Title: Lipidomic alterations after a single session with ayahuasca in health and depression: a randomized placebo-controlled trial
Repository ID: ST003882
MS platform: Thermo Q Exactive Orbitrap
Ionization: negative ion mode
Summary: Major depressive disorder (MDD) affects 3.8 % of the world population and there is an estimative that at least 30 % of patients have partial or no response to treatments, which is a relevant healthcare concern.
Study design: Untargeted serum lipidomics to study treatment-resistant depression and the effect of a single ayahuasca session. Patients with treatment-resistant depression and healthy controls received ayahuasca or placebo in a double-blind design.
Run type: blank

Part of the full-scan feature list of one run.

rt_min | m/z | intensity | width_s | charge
10.03 | 280.9743 | 1.8e5 | 41 | -
10.03 | 168.0303 | 1.4e5 | 28 | -
10.04 | 228.0453 | 2.6e5 | 96 | -
10.04 | 723.2863 | 1.6e5 | 7 | -
10.04 | 459.2606 | 1.4e5 | 4 | -
10.05 | 550.5287 | 2.1e5 | 28 | -
10.06 | 361.1870 | 1.7e5 | 16 | -
10.06 | 317.1972 | 1.3e5 | 6 | -
10.06 | 320.9974 | 9.5e4 | 9 | -
10.08 | 269.2124 | 2.9e5 | 54 | -
10.08 | 621.5827 | 2.3e5 | 13 | -
10.08 | 866.5921 | 2.0e5 | 23 | -
10.08 | 512.3291 | 1.7e5 | 9 | -
10.08 | 369.3011 | 1.7e5 | 25 | -
10.08 | 681.3018 | 1.3e5 | 27 | -
10.08 | 345.2282 | 1.1e5 | 4 | -
10.08 | 403.2337 | 1.0e5 | 16 | -
10.09 | 467.2863 | 2.4e5 | 15 | -
10.09 | 227.1654 | 1.6e5 | 42 | -
10.09 | 227.1290 | 1.5e5 | 4 | -
10.09 | 215.1290 | 1.3e5 | 6 | -
10.09 | 194.9886 | 1.2e5 | 5 | -
10.09 | 270.2522 | 1.1e5 | 11 | -
10.10 | 563.2838 | 2.6e5 | 17 | -
10.10 | 777.6162 | 1.7e5 | 18 | -
10.10 | 341.1963 | 1.5e5 | 10 | -
10.10 | 421.2999 | 1.5e5 | 12 | -
10.10 | 648.3256 | 1.4e5 | 3 | -
10.10 | 385.1873 | 1.3e5 | 13 | -
10.10 | 766.3426 | 1.1e5 | 13 | -
10.11 | 389.1820 | 1.6e5 | 19 | -
10.11 | 112.0016 | 1.5e5 | 12 | -
10.11 | 301.1659 | 1.4e5 | 12 | -
10.11 | 226.1451 | 1.2e5 | 7 | -
10.12 | 431.0302 | 2.7e5 | 13 | -
10.12 | 354.0137 | 1.9e5 | 11 | -
10.12 | 762.5994 | 1.6e5 | 12 | -
10.12 | 157.0506 | 1.4e5 | 7 | -
10.12 | 711.3429 | 1.4e5 | 7 | -
10.12 | 478.9859 | 1.3e5 | 9 | -
10.12 | 315.1812 | 1.1e5 | 5 | -
10.14 | 922.5792 | 1.9e5 | 30 | -
10.14 | 378.0587 | 1.6e5 | 52 | -
10.14 | 287.9116 | 1.3e5 | 4 | -
10.14 | 149.0094 | 1.2e5 | 4 | -
10.15 | 409.4051 | 3.1e5 | 27 | -
10.15 | 350.8501 | 1.9e5 | 7 | -
10.15 | 306.0266 | 1.6e5 | 9 | -
10.16 | 178.1238 | 1.7e5 | 12 | -
10.16 | 347.1714 | 1.4e5 | 5 | -
10.16 | 125.0971 | 1.2e5 | 14 | -
10.16 | 330.9472 | 1.2e5 | 4 | -
10.16 | 229.0448 | 9.9e4 | 5 | -
10.17 | 561.3262 | 2.8e5 | 23 | -
10.17 | 301.0778 | 1.6e5 | 22 | -
10.17 | 391.3160 | 1.5e5 | 7 | -
10.17 | 465.2635 | 1.4e5 | 6 | -
10.17 | 405.2660 | 1.1e5 | 8 | -
10.18 | 141.0111 | 3.0e5 | 6 | -
10.18 | 101.0608 | 2.7e5 | 43 | -
10.18 | 319.0339 | 1.9e5 | 33 | -
10.18 | 257.0522 | 1.4e5 | 5 | -
10.18 | 333.1559 | 1.4e5 | 11 | -
10.18 | 245.1031 | 1.3e5 | 20 | -
10.18 | 637.3064 | 1.2e5 | 5 | -
10.18 | 173.0819 | 1.2e5 | 5 | -
10.20 | 574.9656 | 2.6e5 | 9 | -
10.20 | 377.0039 | 1.8e5 | 22 | -
10.21 | 217.0141 | 3.7e5 | 13 | -
10.21 | 449.0980 | 2.4e5 | 24 | -
10.21 | 667.3160 | 1.5e5 | 5 | -
10.22 | 141.0225 | 3.1e5 | 12 | -
10.22 | 501.4167 | 2.8e5 | 4 | -
10.22 | 187.0977 | 2.1e5 | 13 | -
10.22 | 174.9925 | 2.0e5 | 7 | -
10.22 | 437.2765 | 1.8e5 | 28 | -
10.22 | 345.1555 | 1.7e5 | 61 | -
10.23 | 201.0769 | 2.0e5 | 21 | -
10.23 | 461.2400 | 1.6e5 | 7 | -
10.23 | 225.1134 | 1.6e5 | 21 | -
10.23 | 285.1346 | 1.5e5 | 5 | -
10.23 | 659.5499 | 1.4e5 | 7 | -
10.24 | 239.1289 | 1.9e5 | 54 | -
10.24 | 407.2828 | 1.9e5 | 17 | -
10.24 | 259.1553 | 1.7e5 | 25 | -
10.26 | 172.1425 | 2.0e5 | 89 | -
10.26 | 192.1394 | 1.7e5 | 9 | -
10.26 | 397.9315 | 1.4e5 | 4 | -
10.27 | 213.0257 | 3.2e5 | 86 | -
10.27 | 465.3354 | 2.8e5 | 8 | -
10.27 | 353.9296 | 2.2e5 | 9 | -
10.27 | 483.0015 | 1.8e5 | 7 | -
10.28 | 357.1921 | 2.8e5 | 11 | -
10.28 | 368.3616 | 2.4e5 | 14 | -
10.28 | 301.0107 | 2.1e5 | 16 | -
10.28 | 113.0609 | 2.0e5 | 24 | -
10.28 | 418.9547 | 1.6e5 | 9 | -
10.28 | 403.1971 | 1.5e5 | 6 | -
10.29 | 423.4211 | 3.8e5 | 21 | -
10.29 | 314.9806 | 3.1e5 | 41 | -
10.29 | 315.1451 | 2.5e5 | 26 | -
10.29 | 300.2627 | 1.8e5 | 26 | -
10.29 | 431.2285 | 1.7e5 | 57 | -
10.29 | 255.9605 | 1.6e5 | 4 | -
10.30 | 178.1238 | 1.4e5 | 3 | -
10.30 | 270.2523 | 1.4e5 | 8 | -
10.32 | 355.0108 | 3.4e5 | 60 | -
10.32 | 318.0367 | 3.4e5 | 44 | -
10.32 | 276.9315 | 2.1e5 | 12 | -
10.32 | 151.0400 | 1.9e5 | 7 | -
10.32 | 285.2709 | 1.6e5 | 14 | -
10.33 | 688.3114 | 3.5e5 | 35 | -
10.33 | 209.9342 | 2.6e5 | 14 | -
10.33 | 183.0331 | 2.4e5 | 20 | -
10.33 | 619.3503 | 2.2e5 | 10 | -
10.33 | 441.0181 | 2.0e5 | 4 | -
10.34 | 216.9948 | 3.7e5 | 9 | -
10.34 | 330.9473 | 2.6e5 | 23 | -
10.34 | 621.5828 | 2.3e5 | 7 | -
10.34 | 457.9991 | 2.1e5 | 17 | -
10.34 | 287.9116 | 2.1e5 | 9 | -
10.35 | 401.2183 | 2.5e5 | 25 | -
10.35 | 334.9386 | 2.1e5 | 8 | -
10.35 | 477.9859 | 1.9e5 | 7 | -
10.36 | 389.0766 | 3.8e5 | 13 | -
10.36 | 825.3086 | 2.2e5 | 14 | -
10.36 | 287.0446 | 1.9e5 | 11 | -
10.36 | 383.9841 | 1.9e5 | 6 | -
10.38 | 567.3779 | 2.5e5 | 11 | -
10.38 | 314.8736 | 2.3e5 | 21 | -
10.38 | 257.1032 | 2.1e5 | 9 | -
10.38 | 500.9165 | 1.6e5 | 8 | -
10.38 | 464.0166 | 1.5e5 | 6 | -
10.39 | 304.9644 | 3.2e5 | 16 | -
10.39 | 733.5660 | 2.9e5 | 21 | -
10.39 | 332.8840 | 2.1e5 | 19 | -
10.39 | 538.3061 | 2.1e5 | 14 | -
10.40 | 759.5659 | 3.8e5 | 21 | -
10.40 | 375.8945 | 3.8e5 | 38 | -
10.40 | 769.3169 | 3.6e5 | 13 | -
10.40 | 597.2177 | 3.4e5 | 17 | -
10.40 | 421.2996 | 3.1e5 | 10 | -
10.40 | 973.7843 | 2.9e5 | 4 | -
10.40 | 531.2846 | 2.9e5 | 9 | -
10.40 | 661.6148 | 2.7e5 | 6 | -
10.40 | 686.5689 | 2.6e5 | 33 | -
10.40 | 478.9857 | 2.3e5 | 16 | -
10.40 | 469.0298 | 2.1e5 | 5 | -
10.40 | 297.0083 | 2.0e5 | 6 | -
10.40 | 400.8714 | 1.6e5 | 6 | -
10.41 | 415.2338 | 3.3e5 | 19 | -
10.41 | 491.2458 | 2.9e5 | 30 | -
10.41 | 592.9214 | 2.5e5 | 17 | -
10.41 | 144.1111 | 2.3e5 | 22 | -
10.41 | 101.0608 | 2.1e5 | 4 | -
10.41 | 522.2392 | 1.8e5 | 11 | -
10.42 | 203.0298 | 2.7e5 | 22 | -
10.42 | 387.2028 | 2.3e5 | 29 | -
10.42 | 465.2637 | 2.0e5 | 4 | -
10.42 | 357.1919 | 1.9e5 | 4 | -
10.42 | 183.1026 | 1.6e5 | 9 | -
10.44 | 156.9442 | 3.4e5 | 33 | -
10.44 | 598.3512 | 3.1e5 | 26 | -
10.44 | 547.2612 | 2.7e5 | 26 | -
10.44 | 301.0779 | 2.5e5 | 6 | -
10.44 | 299.1498 | 2.4e5 | 32 | -
10.44 | 276.9588 | 2.1e5 | 5 | -
10.44 | 178.9782 | 1.5e5 | 10 | -
10.45 | 695.6310 | 2.9e5 | 4 | -
10.45 | 471.2816 | 2.6e5 | 6 | -
10.45 | 437.2765 | 2.0e5 | 9 | -
10.46 | 765.3411 | 3.6e5 | 26 | 1
10.46 | 338.9137 | 3.3e5 | 22 | -
10.46 | 362.9820 | 2.4e5 | 9 | -
10.46 | 621.0020 | 2.2e5 | 16 | -
10.46 | 441.0176 | 1.8e5 | 7 | -
10.47 | 828.2819 | 3.6e5 | 4 | -
10.47 | 819.3130 | 3.3e5 | 14 | -
10.47 | 661.5260 | 3.3e5 | 34 | -
10.47 | 314.9158 | 3.2e5 | 39 | -
10.47 | 689.3096 | 3.1e5 | 19 | -
10.47 | 203.9908 | 2.8e5 | 51 | -
10.47 | 512.8559 | 2.3e5 | 19 | -
10.48 | 313.9310 | 2.6e5 | 6 | -
10.48 | 490.8200 | 2.6e5 | 4 | -
10.48 | 925.6313 | 1.9e5 | 11 | -
10.49 | 336.9520 | 3.8e5 | 26 | -
10.49 | 396.8766 | 3.4e5 | 40 | -
10.49 | 562.2895 | 2.6e5 | 5 | -
10.49 | 369.3011 | 2.3e5 | 11 | -
10.49 | 650.7997 | 2.0e5 | 12 | -
10.51 | 689.5580 | 3.4e5 | 51 | -
10.51 | 510.9184 | 3.3e5 | 51 | -
10.51 | 259.1554 | 2.6e5 | 6 | -
10.51 | 186.1136 | 2.3e5 | 6 | -
10.51 | 598.9383 | 2.1e5 | 6 | -
10.51 | 603.3247 | 1.8e5 | 4 | -
10.51 | 124.8481 | 1.7e5 | 9 | -
10.51 | 343.1764 | 1.7e5 | 5 | -
10.52 | 445.2576 | 3.5e5 | 24 | -
10.52 | 228.2051 | 3.3e5 | 17 | -
10.52 | 711.3432 | 3.3e5 | 19 | -
10.52 | 209.0044 | 3.1e5 | 41 | -
10.52 | 602.3102 | 2.8e5 | 19 | -
10.52 | 346.8785 | 2.6e5 | 9 | -
10.52 | 465.3518 | 2.5e5 | 12 | -
10.52 | 198.9756 | 2.0e5 | 6 | -
10.53 | 668.6030 | 3.6e5 | 21 | -
10.53 | 492.9623 | 3.2e5 | 31 | -
10.53 | 334.9386 | 3.2e5 | 14 | -
10.53 | 717.3375 | 2.7e5 | 9 | -
10.53 | 465.4311 | 2.5e5 | 20 | -
10.53 | 301.1656 | 2.4e5 | 7 | -
10.53 | 402.9970 | 1.9e5 | 9 | -
10.53 | 280.9797 | 1.7e5 | 6 | -
10.54 | 496.8906 | 3.8e5 | 40 | -
10.54 | 621.2080 | 3.5e5 | 29 | -
10.54 | 663.6296 | 3.0e5 | 14 | -
10.54 | 354.9259 | 2.6e5 | 14 | -
10.54 | 548.3141 | 2.4e5 | 9 | -
10.54 | 203.9828 | 2.2e5 | 6 | -
10.54 | 289.1296 | 2.1e5 | 4 | -
10.55 | 526.3314 | 3.7e5 | 16 | -
10.55 | 312.8992 | 3.1e5 | 37 | -
10.55 | 397.9312 | 2.5e5 | 27 | -
10.55 | 252.9788 | 2.4e5 | 25 | -
10.55 | 254.9067 | 2.3e5 | 19 | -
10.55 | 325.3115 | 2.2e5 | 11 | -
10.55 | 300.9123 | 2.2e5 | 19 | -
10.55 | 257.1034 | 2.2e5 | 6 | -
10.55 | 156.9985 | 1.8e5 | 10 | -
10.58 | 306.0267 | 3.2e5 | 81 | -
10.58 | 713.3010 | 2.9e5 | 5 | -
10.58 | 440.9500 | 2.7e5 | 7 | -
10.58 | 465.0413 | 1.8e5 | 6 | -
10.59 | 621.4743 | 3.5e5 | 12 | -
10.59 | 550.8403 | 3.4e5 | 29 | -
10.59 | 376.8914 | 2.7e5 | 26 | -
10.59 | 418.9550 | 2.7e5 | 18 | -
10.59 | 375.2937 | 2.7e5 | 39 | -
10.60 | 592.9217 | 3.6e5 | 18 | -
10.60 | 750.3047 | 3.3e5 | 29 | -
10.60 | 294.8885 | 3.3e5 | 37 | -
10.60 | 156.0013 | 3.3e5 | 49 | -
10.60 | 442.9800 | 3.1e5 | 50 | -
10.60 | 595.2767 | 3.0e5 | 5 | -
10.60 | 328.8848 | 3.0e5 | 38 | -
10.60 | 290.8837 | 2.9e5 | 38 | -
10.60 | 316.9246 | 2.7e5 | 14 | -
10.60 | 487.2905 | 2.6e5 | 29 | -
10.60 | 283.1920 | 1.5e5 | 4 | -
10.61 | 271.1190 | 2.5e5 | 38 | -
10.61 | 199.0977 | 2.4e5 | 50 | -
10.61 | 476.9084 | 2.3e5 | 9 | -
10.61 | 490.8190 | 2.2e5 | 8 | -
10.62 | 545.4576 | 3.5e5 | 6 | -
10.62 | 224.0233 | 3.1e5 | 40 | -
10.62 | 375.1663 | 2.6e5 | 13 | -
10.62 | 126.9872 | 2.5e5 | 4 | -
10.62 | 674.9252 | 2.2e5 | 6 | -
10.62 | 203.0294 | 2.2e5 | 6 | -
10.62 | 358.9621 | 2.1e5 | 8 | -
10.64 | 428.9154 | 3.7e5 | 45 | -
10.64 | 643.5550 | 3.5e5 | 31 | 1
10.64 | 437.0257 | 3.0e5 | 32 | -
10.64 | 421.2039 | 2.5e5 | 7 | -
10.64 | 401.9997 | 2.5e5 | 24 | -
10.64 | 235.9537 | 2.4e5 | 6 | -
10.64 | 319.0339 | 2.2e5 | 11 | -
10.65 | 869.6106 | 3.7e5 | 35 | -
10.65 | 328.9592 | 3.6e5 | 23 | -
10.65 | 512.8555 | 2.9e5 | 14 | -
10.65 | 217.1082 | 2.9e5 | 13 | -
10.65 | 373.0107 | 2.5e5 | 21 | -
10.66 | 608.4539 | 3.5e5 | 4 | -
10.66 | 484.3129 | 3.2e5 | 23 | -
10.66 | 183.0331 | 3.2e5 | 8 | -
10.66 | 563.2795 | 3.0e5 | 24 | -
10.66 | 469.3117 | 2.9e5 | 34 | -
10.66 | 268.9017 | 2.4e5 | 19 | -
10.66 | 151.0400 | 2.3e5 | 14 | -
10.67 | 769.3671 | 3.5e5 | 15 | -
10.67 | 447.3336 | 3.4e5 | 9 | -
10.67 | 285.0264 | 3.1e5 | 58 | -
10.67 | 228.0453 | 2.7e5 | 6 | -
10.67 | 561.3266 | 2.4e5 | 6 | -
10.68 | 712.3059 | 2.2e5 | 9 | -
10.70 | 416.9760 | 3.6e5 | 26 | -
10.70 | 693.3390 | 3.4e5 | 26 | -
10.70 | 389.2904 | 1.7e5 | 6 | -
10.71 | 457.9991 | 3.6e5 | 64 | -
10.71 | 257.0520 | 2.3e5 | 12 | -
10.71 | 461.2396 | 2.1e5 | 11 | -
10.72 | 500.9166 | 2.5e5 | 21 | -
10.72 | 195.9332 | 2.5e5 | 12 | -
10.72 | 141.0616 | 2.4e5 | 86 | -
10.72 | 402.9983 | 2.2e5 | 16 | -
10.73 | 334.9931 | 3.0e5 | 45 | -
10.73 | 318.0368 | 2.6e5 | 8 | -
10.73 | 715.3954 | 2.3e5 | 13 | -
10.73 | 445.2437 | 2.2e5 | 12 | -
10.74 | 416.9420 | 3.1e5 | 22 | -
10.74 | 459.2603 | 2.9e5 | 4 | -
10.74 | 216.9180 | 2.5e5 | 51 | -
10.74 | 253.2174 | 2.4e5 | 13 | -
10.75 | 241.1447 | 3.4e5 | 12 | -
10.75 | 531.2843 | 3.2e5 | 38 | -
10.75 | 437.0263 | 2.8e5 | 18 | -
10.75 | 203.9827 | 2.8e5 | 11 | -
10.75 | 287.0448 | 2.7e5 | 23 | -
10.75 | 183.1027 | 2.4e5 | 16 | -
10.75 | 897.3487 | 2.1e5 | 7 | -
10.77 | 216.0044 | 3.1e5 | 38 | -
10.77 | 749.7028 | 2.4e5 | 11 | -
10.78 | 621.0018 | 3.1e5 | 23 | -
10.78 | 549.5256 | 3.0e5 | 33 | -
10.78 | 350.9478 | 2.8e5 | 28 | -
10.78 | 900.5956 | 1.9e5 | 8 | -
10.79 | 302.9992 | 3.8e5 | 73 | -
10.79 | 373.0107 | 2.8e5 | 8 | -
10.79 | 144.1110 | 2.7e5 | 7 | -
10.79 | 549.3650 | 2.3e5 | 4 | -
10.80 | 563.2757 | 2.5e5 | 6 | -
10.80 | 198.9756 | 2.2e5 | 15 | -
10.80 | 381.2624 | 2.1e5 | 8 | -
10.80 | 203.0297 | 1.9e5 | 7 | -
10.81 | 605.4636 | 2.8e5 | 11 | -
10.81 | 503.2866 | 2.3e5 | 7 | -
10.81 | 314.9807 | 2.3e5 | 13 | -
10.81 | 585.3321 | 2.1e5 | 5 | -
10.81 | 576.9024 | 1.8e5 | 4 | -
10.83 | 459.3276 | 2.9e5 | 55 | -
10.83 | 661.5265 | 2.7e5 | 16 | -
10.83 | 213.0258 | 2.7e5 | 13 | -
10.83 | 438.9792 | 2.4e5 | 6 | -
10.83 | 417.2497 | 2.3e5 | 8 | -
10.83 | 178.9430 | 2.2e5 | 13 | -
10.83 | 543.3214 | 2.1e5 | 4 | -
10.84 | 478.9860 | 2.6e5 | 11 | -
10.84 | 330.9472 | 2.5e5 | 7 | -
10.84 | 345.1921 | 2.3e5 | 12 | -
10.84 | 511.3316 | 2.2e5 | 6 | -
10.85 | 217.0882 | 2.5e5 | 46 | -
10.85 | 456.9349 | 2.4e5 | 15 | -
10.86 | 224.9929 | 2.8e5 | 8 | -
10.86 | 338.2400 | 2.5e5 | 7 | -
10.86 | 423.2608 | 1.9e5 | 6 | -
10.87 | 275.0265 | 2.8e5 | 11 | -
10.87 | 203.9828 | 2.7e5 | 13 | -
10.87 | 388.0299 | 2.2e5 | 5 | -
10.87 | 319.1764 | 1.8e5 | 8 | -
10.88 | 679.5522 | 3.6e5 | 6 | -
10.88 | 359.2079 | 2.9e5 | 10 | -
10.88 | 151.0400 | 2.4e5 | 9 | -
10.88 | 745.7086 | 2.4e5 | 10 | -
10.88 | 378.9852 | 2.4e5 | 16 | -
10.88 | 647.6351 | 2.2e5 | 6 | -
10.88 | 280.9795 | 2.2e5 | 11 | -
10.88 | 204.0001 | 2.1e5 | 6 | -
10.90 | 791.7500 | 3.1e5 | 11 | -
10.90 | 594.2793 | 2.2e5 | 11 | -
10.90 | 419.2405 | 1.6e5 | 5 | -
10.91 | 297.0082 | 3.4e5 | 60 | -
10.91 | 517.3008 | 2.7e5 | 4 | -
10.91 | 429.2498 | 2.5e5 | 6 | -
10.91 | 313.1296 | 2.4e5 | 6 | -
10.91 | 287.0449 | 2.2e5 | 4 | -
10.92 | 483.0016 | 3.0e5 | 22 | -
10.92 | 372.8865 | 3.0e5 | 47 | -
10.92 | 276.9589 | 2.6e5 | 17 | -
10.92 | 301.0778 | 2.6e5 | 10 | -
10.92 | 183.0331 | 2.1e5 | 3 | -
10.92 | 484.3124 | 2.0e5 | 4 | -
10.93 | 101.0608 | 2.9e5 | 26 | -
10.94 | 309.1740 | 2.2e5 | 6 | -
10.96 | 759.4036 | 2.9e5 | 14 | -
10.96 | 229.1445 | 2.3e5 | 7 | -
10.96 | 399.2031 | 2.1e5 | 9 | -
10.96 | 401.1819 | 2.0e5 | 8 | -
10.97 | 256.9460 | 2.2e5 | 8 | -
10.97 | 206.9946 | 1.8e5 | 6 | -
10.99 | 228.0454 | 2.4e5 | 12 | -
11.00 | 925.8111 | 3.1e5 | 4 | -
11.00 | 478.9859 | 2.4e5 | 5 | -
11.00 | 457.2451 | 1.7e5 | 5 | -
11.02 | 291.0077 | 2.9e5 | 6 | -
11.02 | 405.2679 | 2.9e5 | 12 | -
11.02 | 202.9970 | 2.8e5 | 25 | -
11.02 | 298.2472 | 2.6e5 | 17 | -
11.02 | 141.0533 | 1.9e5 | 5 | -
11.03 | 469.0294 | 3.7e5 | 51 | -
11.03 | 689.6818 | 2.7e5 | 6 | -
11.03 | 264.1609 | 2.1e5 | 5 | -
11.03 | 183.1028 | 2.1e5 | 4 | -
11.03 | 932.5161 | 2.0e5 | 8 | -
11.04 | 101.0609 | 2.3e5 | 4 | -
11.05 | 603.2514 | 3.3e5 | 8 | -
11.05 | 621.0014 | 3.1e5 | 73 | -
11.05 | 198.9756 | 2.4e5 | 8 | -
11.05 | 271.1918 | 2.4e5 | 4 | -
